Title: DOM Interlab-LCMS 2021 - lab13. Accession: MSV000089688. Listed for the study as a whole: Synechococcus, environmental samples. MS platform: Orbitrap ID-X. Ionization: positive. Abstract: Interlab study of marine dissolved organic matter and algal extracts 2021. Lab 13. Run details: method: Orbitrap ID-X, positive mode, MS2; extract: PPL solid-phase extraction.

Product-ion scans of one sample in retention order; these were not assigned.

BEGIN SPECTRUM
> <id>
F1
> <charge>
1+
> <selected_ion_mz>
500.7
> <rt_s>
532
m/z	RA
345.5	430
373.5	471
373.5	447
387.6	447
391.5	541
405.6	617
405.6	593
415.6	437
419.5	436
419.6	442
433.6	797
433.6	1000
447.6	431
451.6	838
451.6	771
465.6	689
465.7	945
466.7	261
483.7	563
483.7	572
484.7	274
END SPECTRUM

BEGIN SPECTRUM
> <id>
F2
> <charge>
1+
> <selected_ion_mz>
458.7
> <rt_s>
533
m/z	RA
273.4	363
287.4	388
301.4	375
305.4	325
319.4	388
333.5	545
351.5	549
361.5	405
365.5	655
379.5	643
383.6	354
393.5	932
393.6	325
411.6	1000
425.6	698
443.6	351
END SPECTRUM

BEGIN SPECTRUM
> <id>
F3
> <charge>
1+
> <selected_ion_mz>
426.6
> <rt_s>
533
m/z	RA
271.4	313
299.4	391
303.5	304
313.5	299
317.5	391
331.5	677
345.5	300
349.5	312
349.5	417
359.5	735
363.5	318
377.5	395
377.5	1000
391.6	855
409.6	317
409.6	878
END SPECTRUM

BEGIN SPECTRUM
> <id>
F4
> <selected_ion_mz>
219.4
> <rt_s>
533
m/z	RA
81.2	24
113.9	8
115.1	17
131.2	51
138.1	8
145.2	42
159.2	29
159.2	73
159.3	74
168.9	8
173.3	24
173.5	60
173.5	31
177.3	29
189.3	48
191.3	40
203.3	28
204.3	151
219.3	27
219.3	128
219.4	1000
END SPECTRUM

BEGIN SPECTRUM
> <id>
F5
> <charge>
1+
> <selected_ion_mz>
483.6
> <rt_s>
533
m/z	RA
81.2	98
89.1	141
93.2	183
119.2	109
133.2	99
275.5	175
357.5	125
375.5	137
389.5	193
403.5	122
407.6	136
417.6	177
435.6	324
435.6	95
449.6	240
449.7	103
466.7	64
467.7	214
483.6	1000
483.7	102
END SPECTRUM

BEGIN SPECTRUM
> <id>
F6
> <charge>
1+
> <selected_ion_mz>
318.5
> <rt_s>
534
m/z	RA
115.2	21
135.2	21
145.2	44
149.2	44
163.3	85
173.3	85
177.3	247
191.3	292
195.3	118
205.3	47
209.3	247
219.3	261
223.4	58
237.3	148
251.4	1000
252.4	94
269.4	77
283.4	131
END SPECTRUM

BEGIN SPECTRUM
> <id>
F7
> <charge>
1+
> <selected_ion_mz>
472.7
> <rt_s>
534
m/z	RA
107.2	417
171.2	547
196.3	432
249.3	454
347.5	562
361.5	419
365.5	448
375.5	509
379.5	402
379.6	544
389.5	427
393.5	567
407.6	1000
425.6	614
425.6	808
439.6	827
457.7	241
END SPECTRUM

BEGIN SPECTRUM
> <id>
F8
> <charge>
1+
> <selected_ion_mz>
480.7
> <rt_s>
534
m/z	RA
89.1	407
93.2	475
200.3	498
275.5	543
355.5	449
369.5	449
373.5	439
387.5	440
387.6	565
405.6	571
415.6	448
415.6	759
433.6	921
433.6	904
447.6	839
447.7	302
465.6	642
465.7	1000
466.7	301
END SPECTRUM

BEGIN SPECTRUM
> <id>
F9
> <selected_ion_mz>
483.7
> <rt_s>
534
m/z	RA
173.5	234
329.5	241
357.5	329
371.5	244
375.5	308
389.5	454
403.5	311
407.5	201
407.6	262
417.6	588
417.6	211
421.6	238
435.6	250
435.6	850
449.6	617
449.7	337
466.7	135
467.7	557
467.7	211
483.6	1000
END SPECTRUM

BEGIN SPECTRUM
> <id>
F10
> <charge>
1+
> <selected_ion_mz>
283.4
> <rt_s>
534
m/z	RA
135.2	120
135.2	411
145.2	318
149.2	538
163.2	310
163.3	293
173.3	324
177.3	858
191.3	292
191.3	742
205.3	472
209.3	479
219.3	531
223.3	271
223.4	616
233.3	399
251.4	1000
END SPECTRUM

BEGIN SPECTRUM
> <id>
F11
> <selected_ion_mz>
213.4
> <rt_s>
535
m/z	RA
55.1	127
69.1	334
71.1	192
81.2	163
93.2	313
107.2	340
111.2	140
121.2	158
125.2	362
131.2	183
135.2	229
139.2	196
149.2	312
153.2	1000
173.5	255
181.3	249
193.0	39
195.3	197
213.3	52
213.3	284
END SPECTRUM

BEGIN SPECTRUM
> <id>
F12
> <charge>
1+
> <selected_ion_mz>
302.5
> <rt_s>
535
m/z	RA
115.2	53
121.2	67
123.2	75
135.3	59
147.3	55
157.3	56
171.3	70
175.3	89
189.3	182
193.3	65
199.3	85
207.3	306
217.3	430
235.4	926
253.4	1000
254.4	56
261.4	65
END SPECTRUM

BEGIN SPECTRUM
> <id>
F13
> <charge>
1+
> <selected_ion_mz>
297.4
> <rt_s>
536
m/z	RA
121.2	217
133.2	220
149.2	238
159.2	240
163.2	250
177.3	601
191.3	279
205.3	807
219.3	257
219.4	289
237.3	1000
247.4	234
265.4	353
279.4	200
297.4	422
297.5	203
END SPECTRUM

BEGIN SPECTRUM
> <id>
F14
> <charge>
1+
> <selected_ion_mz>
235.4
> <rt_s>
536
m/z	RA
55.1	69
105.2	231
119.2	336
133.2	241
147.2	243
147.3	255
149.2	782
161.3	241
173.5	247
175.2	450
175.3	492
189.3	313
193.2	62
203.3	219
207.3	263
217.3	440
235.3	255
235.4	1000
END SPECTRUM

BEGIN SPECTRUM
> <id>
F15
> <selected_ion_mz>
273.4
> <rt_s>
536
m/z	RA
69.1	236
81.2	265
93.2	281
97.2	281
149.3	252
153.3	637
159.3	427
175.2	692
177.3	909
181.3	246
183.3	787
187.2	196
195.3	1000
205.3	794
213.4	261
215.3	469
223.4	764
241.4	852
273.4	337
END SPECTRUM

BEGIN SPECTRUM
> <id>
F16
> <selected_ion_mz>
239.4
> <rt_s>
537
m/z	RA
55.1	63
59.1	816
85.1	72
91.1	98
93.2	179
95.1	180
105.1	1000
109.1	62
119.2	242
123.2	107
133.2	179
137.2	183
161.3	248
163.2	643
179.2	200
179.3	203
179.3	483
198.3	533
207.3	295
221.3	200
239.4	350
239.5	200
END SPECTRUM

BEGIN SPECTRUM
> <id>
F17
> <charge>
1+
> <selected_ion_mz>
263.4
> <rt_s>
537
m/z	RA
69.1	1000
73.1	611
129.2	417
143.2	286
157.3	265
161.3	339
175.2	291
175.3	271
189.2	121
189.3	350
203.3	411
203.3	700
217.3	285
231.3	150
231.3	414
245.4	292
263.4	614
263.4	952
END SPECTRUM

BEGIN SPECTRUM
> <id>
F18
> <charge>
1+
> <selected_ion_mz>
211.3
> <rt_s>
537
m/z	RA
55.1	25
69.1	41
71.1	132
81.1	64
81.2	174
91.1	182
93.2	100
95.1	1000
97.2	211
105.2	154
109.2	123
133.2	230
135.2	137
137.2	150
151.3	285
175.3	105
179.3	222
193.3	238
211.3	356
END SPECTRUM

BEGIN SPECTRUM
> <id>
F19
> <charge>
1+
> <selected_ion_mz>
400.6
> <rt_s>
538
m/z	RA
233.3	486
247.3	496
261.4	506
265.4	559
275.4	592
293.4	806
293.4	464
307.4	560
307.5	684
321.4	515
321.5	539
325.5	902
335.5	921
353.5	964
353.5	1000
367.5	690
END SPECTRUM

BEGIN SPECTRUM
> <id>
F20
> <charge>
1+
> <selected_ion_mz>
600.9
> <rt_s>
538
m/z	RA
135.2	94
136.2	526
167.2	117
210.4	1000
211.4	127
443.6	104
443.6	83
475.6	107
475.7	82
489.7	81
493.7	117
503.7	86
507.7	121
517.7	78
521.7	144
521.7	81
535.7	228
535.7	81
536.7	99
553.7	188
554.7	88
567.8	187
END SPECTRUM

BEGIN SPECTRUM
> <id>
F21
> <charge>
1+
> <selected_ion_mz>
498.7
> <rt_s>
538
m/z	RA
117.2	1000
175.3	466
373.5	383
373.5	410
387.6	349
391.5	366
401.6	385
405.6	543
405.6	414
419.6	451
423.6	393
433.6	549
433.6	725
451.6	859
451.6	610
465.6	488
465.7	618
466.7	176
483.7	440
483.7	371
483.8	537
484.7	180
END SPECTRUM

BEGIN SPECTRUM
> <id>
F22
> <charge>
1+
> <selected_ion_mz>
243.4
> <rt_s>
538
m/z	RA
81.2	137
91.1	165
95.1	918
99.1	340
105.2	210
107.2	260
133.2	201
147.3	443
151.3	157
161.3	156
165.3	231
175.3	132
179.3	172
193.3	769
211.3	1000
225.4	174
END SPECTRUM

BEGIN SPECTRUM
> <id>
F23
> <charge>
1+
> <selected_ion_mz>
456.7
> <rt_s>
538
m/z	RA
303.4	372
331.4	394
331.5	316
349.5	451
363.5	534
363.5	306
377.5	447
381.5	370
391.5	564
391.6	428
409.6	1000
409.6	460
423.6	510
423.6	522
441.6	465
441.6	283
END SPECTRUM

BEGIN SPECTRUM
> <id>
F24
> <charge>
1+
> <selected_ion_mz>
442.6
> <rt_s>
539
m/z	RA
273.4	325
287.4	329
305.4	297
315.4	511
333.5	517
347.5	557
351.5	376
361.5	343
365.5	616
375.5	571
375.6	272
379.6	329
393.5	1000
407.6	734
407.6	326
425.6	803
END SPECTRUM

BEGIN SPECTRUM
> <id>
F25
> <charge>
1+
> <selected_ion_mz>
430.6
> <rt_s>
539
m/z	RA
261.4	255
275.4	318
289.4	274
303.4	459
317.5	301
321.5	538
331.4	312
335.5	532
339.5	277
349.5	426
353.5	556
363.5	595
381.5	290
381.5	1000
395.6	613
413.6	454
END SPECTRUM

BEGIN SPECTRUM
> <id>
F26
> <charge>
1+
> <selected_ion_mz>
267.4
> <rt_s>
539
m/z	RA
55.1	56
93.2	236
95.1	209
95.2	165
97.2	373
119.2	155
123.2	193
151.2	183
151.3	232
189.3	308
193.3	357
207.3	159
207.3	1000
217.3	509
235.4	998
249.4	201
267.4	981
END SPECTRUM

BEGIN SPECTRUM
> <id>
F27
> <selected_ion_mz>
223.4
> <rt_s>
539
m/z	RA
93.2	279
98.1	135
107.2	396
114.1	1000
121.2	207
121.2	285
123.2	210
132.1	170
135.2	390
135.3	195
142.1	614
149.2	278
155.1	143
159.3	206
160.1	224
163.2	426
163.3	492
165.3	248
177.3	826
191.3	315
205.3	339
223.4	795
END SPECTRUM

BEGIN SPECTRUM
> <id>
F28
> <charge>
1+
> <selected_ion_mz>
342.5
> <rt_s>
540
m/z	RA
105.2	323
151.2	134
163.2	219
165.3	179
187.3	174
191.3	120
205.3	156
215.3	186
233.3	164
247.4	267
257.4	119
261.4	120
271.3	58
275.4	486
293.4	1000
294.4	115
325.5	346
END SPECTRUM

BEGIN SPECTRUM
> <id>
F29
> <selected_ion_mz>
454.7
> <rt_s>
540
m/z	RA
299.4	47
317.5	51
327.4	46
345.5	66
359.5	57
363.5	57
373.5	46
377.5	75
387.5	67
405.6	118
405.6	52
419.6	63
419.6	47
423.6	46
436.7	24
437.6	77
437.6	48
438.7	20
454.7	29
454.7	1000
END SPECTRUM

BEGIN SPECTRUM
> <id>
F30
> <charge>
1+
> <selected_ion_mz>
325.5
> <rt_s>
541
m/z	RA
105.2	643
159.3	385
163.2	476
173.3	404
177.3	374
187.3	804
205.3	424
205.3	548
215.3	724
233.3	692
247.4	723
261.4	400
265.4	363
275.4	676
293.4	1000
325.5	426
END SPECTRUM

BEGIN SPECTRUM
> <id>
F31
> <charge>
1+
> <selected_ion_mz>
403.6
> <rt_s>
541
m/z	RA
203.3	356
217.3	386
221.3	360
231.3	322
235.3	435
245.3	473
263.4	750
277.4	451
291.4	384
295.4	748
305.4	336
309.4	349
323.4	841
327.5	558
337.5	515
355.5	1000
403.6	748
403.7	617
END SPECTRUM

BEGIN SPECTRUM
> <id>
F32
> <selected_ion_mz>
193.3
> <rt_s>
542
m/z	RA
55.1	121
67.1	213
69.1	67
85.1	255
91.1	428
93.2	225
95.1	193
105.2	757
108.1	95
112.1	50
119.2	567
133.2	203
133.2	1000
147.3	597
149.2	423
151.3	286
165.3	236
173.5	391
175.3	448
193.2	68
193.3	905
193.4	204
END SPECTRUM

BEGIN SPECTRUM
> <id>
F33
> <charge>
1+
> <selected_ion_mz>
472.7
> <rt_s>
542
m/z	RA
315.4	433
329.5	427
347.5	567
365.5	480
365.5	469
375.5	494
379.5	472
379.6	578
393.5	640
397.5	451
407.5	403
407.6	1000
425.6	616
425.6	977
426.6	385
439.6	756
END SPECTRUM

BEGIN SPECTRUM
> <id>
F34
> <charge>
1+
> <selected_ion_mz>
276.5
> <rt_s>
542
m/z	RA
107.2	89
111.2	792
115.2	28
121.2	169
131.2	125
143.2	49
149.2	826
167.3	40
177.3	168
181.3	163
195.3	1000
217.3	39
227.4	699
244.3	28
259.4	40
276.4	28
END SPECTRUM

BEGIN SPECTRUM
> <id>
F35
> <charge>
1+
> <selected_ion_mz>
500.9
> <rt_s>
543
m/z	RA
117.2	1000
175.3	577
233.4	272
373.5	145
387.6	118
391.5	119
405.6	152
405.6	121
419.6	150
419.6	118
423.6	122
433.6	165
433.6	251
451.6	237
451.6	209
465.6	162
465.7	237
483.7	124
483.7	143
483.8	454
484.8	197
500.9	102
END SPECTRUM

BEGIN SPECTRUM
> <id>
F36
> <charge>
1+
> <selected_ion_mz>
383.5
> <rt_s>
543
m/z	RA
127.2	282
203.3	508
217.3	510
231.3	740
245.4	755
273.4	584
289.4	635
291.4	697
305.4	594
307.5	549
317.5	541
335.4	559
335.5	1000
349.5	637
351.5	596
351.5	772
367.5	769
END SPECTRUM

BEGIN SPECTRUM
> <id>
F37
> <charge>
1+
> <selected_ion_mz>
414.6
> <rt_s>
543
m/z	RA
259.4	350
287.4	449
301.4	308
305.4	503
315.4	326
319.5	666
333.5	309
337.5	413
337.5	391
347.5	743
351.5	312
365.5	475
365.5	1000
379.6	775
397.5	392
397.6	720
END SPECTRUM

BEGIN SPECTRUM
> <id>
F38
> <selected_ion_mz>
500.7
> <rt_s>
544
m/z	RA
117.2	1000
175.3	508
233.4	316
373.5	126
373.5	160
391.5	134
391.6	141
401.6	126
405.6	176
419.6	139
423.6	135
433.6	195
433.6	268
451.6	322
451.6	268
465.6	133
465.7	248
483.7	93
483.7	109
483.8	535
484.8	85
500.9	117
END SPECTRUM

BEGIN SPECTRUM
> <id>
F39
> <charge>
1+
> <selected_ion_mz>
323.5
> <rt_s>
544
m/z	RA
81.2	384
109.2	363
189.3	236
203.3	318
217.3	251
231.3	317
245.4	260
263.4	333
263.5	449
291.4	333
291.5	1000
305.5	324
323.5	313
323.5	332
323.6	366
323.6	316
END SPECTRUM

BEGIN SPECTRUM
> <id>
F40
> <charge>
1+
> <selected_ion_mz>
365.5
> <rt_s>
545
m/z	RA
212.3	1000
213.3	417
227.3	378
245.4	610
259.4	371
273.4	464
287.4	597
287.4	371
303.5	381
305.4	625
315.4	403
331.5	417
333.5	474
333.5	372
349.5	627
365.5	641
END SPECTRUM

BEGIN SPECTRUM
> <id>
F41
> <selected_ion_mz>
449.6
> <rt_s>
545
m/z	RA
173.3	212
173.5	176
311.4	181
357.5	174
371.5	187
371.6	177
373.5	180
399.5	190
399.6	194
401.6	204
415.6	255
417.6	256
417.6	183
432.6	178
433.6	448
433.7	142
449.6	1000
449.7	409
END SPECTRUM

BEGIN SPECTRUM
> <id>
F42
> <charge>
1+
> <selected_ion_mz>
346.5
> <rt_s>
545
m/z	RA
69.1	58
127.2	122
167.3	176
184.3	160
202.3	193
212.4	275
215.4	96
233.4	247
261.4	167
262.4	633
279.4	106
287.4	117
296.5	626
297.4	117
297.5	120
346.5	169
346.6	1000
END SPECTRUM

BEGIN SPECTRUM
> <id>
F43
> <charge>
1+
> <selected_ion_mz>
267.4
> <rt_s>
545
m/z	RA
69.1	106
93.2	168
95.2	143
97.2	305
111.2	104
123.2	128
129.2	94
139.2	138
151.2	158
151.3	180
189.3	217
193.3	268
207.3	1000
217.3	444
235.4	866
267.4	857
END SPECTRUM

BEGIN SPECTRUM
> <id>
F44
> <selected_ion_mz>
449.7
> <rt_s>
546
m/z	RA
311.4	231
339.5	254
355.5	273
357.5	247
371.6	251
373.5	226
383.5	236
387.6	294
399.6	291
401.6	456
415.6	557
417.6	274
418.6	259
432.6	226
433.6	656
433.7	173
449.6	1000
449.7	589
449.7	181
END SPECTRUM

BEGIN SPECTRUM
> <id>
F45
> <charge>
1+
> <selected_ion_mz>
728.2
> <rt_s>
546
m/z	RA
674.1	18
692.1	47
693.1	30
710.1	154
711.2	103
728.0	9
728.2	1000
728.3	7
END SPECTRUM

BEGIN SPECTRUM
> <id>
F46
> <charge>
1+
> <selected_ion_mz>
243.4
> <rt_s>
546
m/z	RA
55.1	70
57.1	442
81.2	426
93.2	442
95.2	524
109.2	329
119.2	351
123.2	334
133.2	330
147.3	515
161.3	1000
165.3	784
179.3	586
189.3	358
193.3	502
225.4	412
243.4	880
END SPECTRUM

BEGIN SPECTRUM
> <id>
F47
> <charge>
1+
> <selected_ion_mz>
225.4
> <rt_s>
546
m/z	RA
57.1	412
81.1	208
81.2	293
91.1	257
95.1	416
95.2	780
105.2	283
109.2	1000
117.1	74
118.1	195
119.2	402
121.2	376
137.2	493
140.1	69
141.1	114
147.3	344
161.3	261
162.1	89
165.3	423
173.5	265
193.3	812
225.4	292
END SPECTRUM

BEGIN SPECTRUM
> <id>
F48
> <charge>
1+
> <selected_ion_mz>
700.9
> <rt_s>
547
m/z	RA
85.1	65
95.2	87
103.1	533
111.2	57
113.1	1000
114.1	222
131.2	91
145.2	59
163.2	85
173.5	513
189.3	64
207.3	60
243.3	262
244.3	120
245.3	60
273.4	81
392.5	98
543.7	60
621.8	68
635.9	75
666.9	67
667.9	83
END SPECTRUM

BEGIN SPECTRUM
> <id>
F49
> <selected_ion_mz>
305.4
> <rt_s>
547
m/z	RA
157.3	395
161.3	372
171.3	472
185.3	478
199.3	330
213.3	261
213.3	358
217.3	431
231.4	296
245.4	745
245.4	337
273.4	399
287.4	536
305.4	746
305.5	1000
305.5	407
305.6	339
END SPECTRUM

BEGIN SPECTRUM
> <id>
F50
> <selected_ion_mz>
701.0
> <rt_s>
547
m/z	RA
85.1	89
95.1	34
103.1	422
113.1	1000
114.1	70
131.2	61
146.8	33
146.9	32
163.2	70
167.2	35
189.3	36
243.3	305
244.3	57
261.3	64
293.4	70
359.4	33
391.5	73
423.5	34
513.7	36
591.8	36
701.0	36
701.1	59
END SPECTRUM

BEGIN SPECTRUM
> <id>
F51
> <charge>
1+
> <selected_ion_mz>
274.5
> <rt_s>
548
m/z	RA
81.2	292
95.2	628
121.2	236
123.2	264
143.2	521
157.2	229
161.3	1000
163.3	278
165.3	235
173.5	212
207.3	513
211.3	268
215.3	226
225.4	543
239.4	219
274.5	462
END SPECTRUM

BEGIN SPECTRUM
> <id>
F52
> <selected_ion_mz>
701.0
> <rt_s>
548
m/z	RA
85.1	113
103.1	482
109.2	52
113.1	1000
114.1	60
131.2	66
135.2	53
146.8	51
151.2	46
163.2	104
173.5	54
177.3	52
191.3	48
219.3	47
237.3	53
243.3	287
269.4	48
293.4	53
391.5	109
652.9	46
701.0	46
701.1	46
END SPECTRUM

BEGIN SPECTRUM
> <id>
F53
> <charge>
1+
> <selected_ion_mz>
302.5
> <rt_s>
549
m/z	RA
107.2	63
113.2	102
123.2	161
139.2	178
147.3	135
165.3	67
171.3	165
189.3	266
207.3	620
217.3	281
235.4	530
243.3	79
253.4	87
253.4	1000
267.4	68
271.4	236
285.5	174
END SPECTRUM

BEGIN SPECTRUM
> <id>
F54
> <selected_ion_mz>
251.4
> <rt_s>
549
m/z	RA
55.1	103
59.1	661
93.2	307
131.2	366
145.2	447
149.2	428
163.2	308
163.3	352
173.3	422
177.3	591
191.3	298
191.3	758
209.3	136
219.3	1000
219.3	601
233.4	533
251.4	560
251.4	284
END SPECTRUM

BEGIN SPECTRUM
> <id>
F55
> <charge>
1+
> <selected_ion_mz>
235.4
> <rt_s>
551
m/z	RA
55.1	106
69.1	122
81.2	275
93.2	307
95.2	467
107.2	294
121.2	325
123.2	120
131.2	390
133.2	285
135.2	346
145.2	346
149.2	400
163.2	305
173.1	136
173.3	779
177.2	123
177.3	680
177.3	413
191.3	281
219.4	1000
END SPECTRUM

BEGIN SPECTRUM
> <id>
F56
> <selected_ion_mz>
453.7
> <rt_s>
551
m/z	RA
313.4	487
317.4	579
345.4	892
359.5	488
373.5	213
377.5	431
387.5	481
405.6	1000
419.6	721
437.6	925
453.6	453
453.7	600
END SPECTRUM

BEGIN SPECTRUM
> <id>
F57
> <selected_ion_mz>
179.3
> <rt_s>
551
m/z	RA
55.1	88
56.0	62
67.1	173
69.1	56
81.2	535
91.1	154
93.2	162
95.2	132
105.2	332
109.1	91
109.2	203
109.2	150
115.1	79
119.2	221
123.2	172
133.2	501
138.1	48
151.3	1000
161.3	172
173.5	145
173.5	241
179.3	596
END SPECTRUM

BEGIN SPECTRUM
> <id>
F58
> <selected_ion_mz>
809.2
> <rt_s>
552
m/z	RA
108.6	69
131.2	73
134.9	70
137.5	69
155.2	100
162.0	73
166.8	79
171.1	81
173.5	1000
177.2	82
179.2	96
183.2	89
210.5	87
305.1	102
327.5	99
342.6	101
366.6	103
482.1	117
705.9	110
792.1	93
799.1	102
809.1	135
END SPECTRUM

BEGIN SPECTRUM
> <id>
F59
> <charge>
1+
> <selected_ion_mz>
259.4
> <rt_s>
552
m/z	RA
55.1	52
67.1	102
91.1	118
107.2	300
121.2	349
125.2	283
131.2	511
133.2	101
139.2	232
149.2	508
153.2	563
167.3	413
177.3	111
181.3	201
189.2	27
195.3	1000
213.3	561
227.4	192
END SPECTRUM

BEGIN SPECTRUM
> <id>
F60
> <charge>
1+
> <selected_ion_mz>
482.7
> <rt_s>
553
m/z	RA
315.4	306
329.5	354
357.5	469
371.6	313
375.5	584
389.5	629
389.6	302
403.5	417
403.6	307
407.6	453
417.6	643
417.6	617
435.6	1000
435.6	613
436.6	339
449.6	662
449.7	590
450.7	173
467.7	770
467.7	415
468.7	177
END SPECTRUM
